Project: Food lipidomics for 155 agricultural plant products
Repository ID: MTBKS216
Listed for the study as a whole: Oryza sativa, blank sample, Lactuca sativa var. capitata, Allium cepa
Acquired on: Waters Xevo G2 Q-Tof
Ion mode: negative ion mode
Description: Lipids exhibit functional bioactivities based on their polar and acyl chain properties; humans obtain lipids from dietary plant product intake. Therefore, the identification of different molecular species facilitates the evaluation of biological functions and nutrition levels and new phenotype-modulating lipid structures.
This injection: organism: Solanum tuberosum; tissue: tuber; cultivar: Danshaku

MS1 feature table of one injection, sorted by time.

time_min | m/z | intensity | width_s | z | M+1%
10.99 | 182.831 | 1.8e2 | 2 | - | -
10.99 | 243.898 | 1.5e2 | 2 | - | -
11.00 | 127.051 | 1.3e2 | 3 | - | -
11.00 | 257.820 | 1.2e2 | 1 | - | -
11.00 | 122.035 | 1.5e2 | 1 | - | -
11.02 | 324.712 | 4.0e2 | 1 | - | -
11.02 | 134.894 | 2.1e2 | 3 | - | -
11.02 | 142.880 | 1.7e2 | 2 | - | -
11.03 | 146.967 | 4.5e2 | 2 | - | -
11.03 | 134.037 | 1.8e2 | 2 | - | -
11.03 | 195.810 | 2.8e2 | 2 | - | -
11.03 | 124.051 | 1.8e2 | 3 | - | -
11.03 | 219.848 | 3.6e2 | 1 | - | -
11.03 | 121.038 | 2.4e2 | 1 | - | -
11.04 | 136.048 | 1.3e2 | 2 | - | -
11.05 | 119.949 | 1.4e2 | 1 | - | -
11.05 | 182.842 | 1.2e2 | 3 | - | -
11.05 | 243.901 | 3.1e2 | 3 | - | -
11.05 | 157.966 | 1.0e2 | 3 | - | -
11.06 | 221.845 | 2.4e2 | 4 | - | -
11.06 | 138.018 | 1.6e2 | 2 | - | -
11.07 | 377.271 | 1.3e2 | 2 | - | -
11.07 | 494.108 | 1.2e2 | 3 | - | -
11.07 | 146.880 | 9.9e1 | 3 | - | -
11.08 | 322.718 | 4.4e2 | 2 | - | -
11.08 | 124.055 | 3.1e2 | 1 | - | -
11.08 | 159.976 | 2.4e2 | 2 | - | -
11.09 | 492.106 | 2.1e2 | 1 | - | -
11.09 | 187.941 | 2.0e2 | 2 | - | -
11.10 | 162.896 | 1.5e2 | 2 | - | -
11.11 | 485.285 | 2.6e2 | 1 | - | -
11.11 | 182.838 | 2.5e2 | 2 | - | -
11.11 | 243.904 | 9.9e1 | 2 | - | -
11.12 | 134.035 | 2.3e2 | 2 | - | -
11.12 | 221.840 | 2.0e2 | 2 | - | -
11.12 | 216.878 | 1.6e2 | 2 | - | -
11.12 | 144.883 | 3.1e2 | 2 | - | -
11.13 | 324.711 | 4.6e2 | 2 | - | -
11.13 | 121.039 | 2.3e2 | 3 | - | -
11.13 | 106.040 | 1.3e2 | 3 | - | -
11.13 | 137.008 | 1.2e2 | 2 | - | -
11.14 | 101.935 | 2.4e2 | 1 | - | -
11.14 | 243.897 | 2.3e2 | 2 | - | -
11.16 | 144.877 | 4.0e2 | 2 | - | -
11.16 | 136.049 | 1.5e2 | 1 | - | -
11.17 | 195.810 | 3.4e2 | 4 | - | -
11.17 | 160.898 | 2.4e2 | 1 | - | -
11.17 | 156.897 | 1.4e2 | 2 | - | -
11.18 | 320.719 | 4.3e2 | 4 | - | -
11.18 | 199.807 | 1.5e2 | 3 | - | -
11.19 | 142.883 | 3.9e2 | 3 | - | -
11.19 | 322.718 | 2.8e2 | 2 | - | -
11.19 | 134.892 | 1.1e2 | 1 | - | -
11.19 | 216.882 | 1.9e2 | 2 | - | -
11.20 | 197.805 | 3.0e2 | 2 | - | -
11.20 | 671.451 | 2.6e2 | 2 | - | -
11.20 | 162.892 | 1.9e2 | 2 | - | -
11.20 | 159.980 | 1.7e2 | 3 | - | -
11.20 | 136.054 | 1.4e2 | 1 | - | -
11.20 | 101.931 | 1.1e2 | 3 | - | -
11.21 | 122.036 | 1.2e2 | 2 | - | -
11.21 | 219.845 | 3.6e2 | 3 | - | -
11.22 | 134.898 | 1.2e2 | 2 | - | -
11.22 | 109.044 | 3.7e2 | 1 | - | -
11.23 | 144.880 | 3.8e2 | 2 | - | -
11.24 | 245.892 | 2.1e2 | 2 | - | -
11.24 | 324.715 | 3.0e2 | 1 | - | -
11.24 | 219.846 | 3.1e2 | 1 | - | -
11.24 | 137.035 | 2.3e2 | 1 | - | -
11.24 | 101.937 | 1.1e2 | 2 | - | -
11.25 | 322.717 | 3.3e2 | 2 | - | -
11.25 | 430.625 | 1.5e2 | 2 | - | -
11.26 | 221.838 | 1.8e2 | 2 | - | -
11.26 | 150.070 | 1.0e2 | 2 | - | -
11.26 | 322.713 | 3.2e2 | 2 | - | -
11.26 | 106.041 | 2.0e2 | 1 | - | -
11.27 | 142.880 | 3.2e2 | 2 | - | -
11.27 | 158.895 | 2.8e2 | 1 | - | -
11.27 | 199.805 | 1.7e2 | 2 | - | -
11.27 | 144.880 | 3.1e2 | 1 | - | -
11.27 | 693.442 | 2.1e2 | 2 | - | -
11.28 | 144.925 | 1.0e2 | 2 | - | -
11.28 | 492.111 | 2.1e2 | 5 | - | -
11.29 | 101.931 | 1.5e2 | 1 | - | -
11.29 | 120.054 | 1.2e2 | 1 | - | -
11.29 | 189.865 | 4.6e2 | 2 | - | -
11.29 | 159.976 | 3.5e2 | 2 | - | -
11.30 | 671.462 | 3.4e2 | 1 | - | -
11.30 | 162.839 | 2.4e2 | 2 | - | -
11.30 | 695.465 | 2.3e2 | 2 | - | -
11.30 | 221.844 | 2.7e2 | 4 | - | -
11.30 | 219.841 | 2.6e2 | 3 | - | -
11.30 | 293.169 | 1.3e2 | 2 | - | -
11.30 | 146.877 | 1.1e2 | 2 | - | -
11.31 | 197.807 | 3.7e2 | 2 | - | -
11.31 | 130.993 | 2.0e2 | 1 | - | -
11.32 | 231.940 | 2.1e2 | 1 | - | -
11.33 | 144.884 | 4.5e2 | 2 | - | -
11.34 | 219.845 | 3.8e2 | 3 | - | -
11.35 | 195.810 | 5.0e2 | 1 | - | -
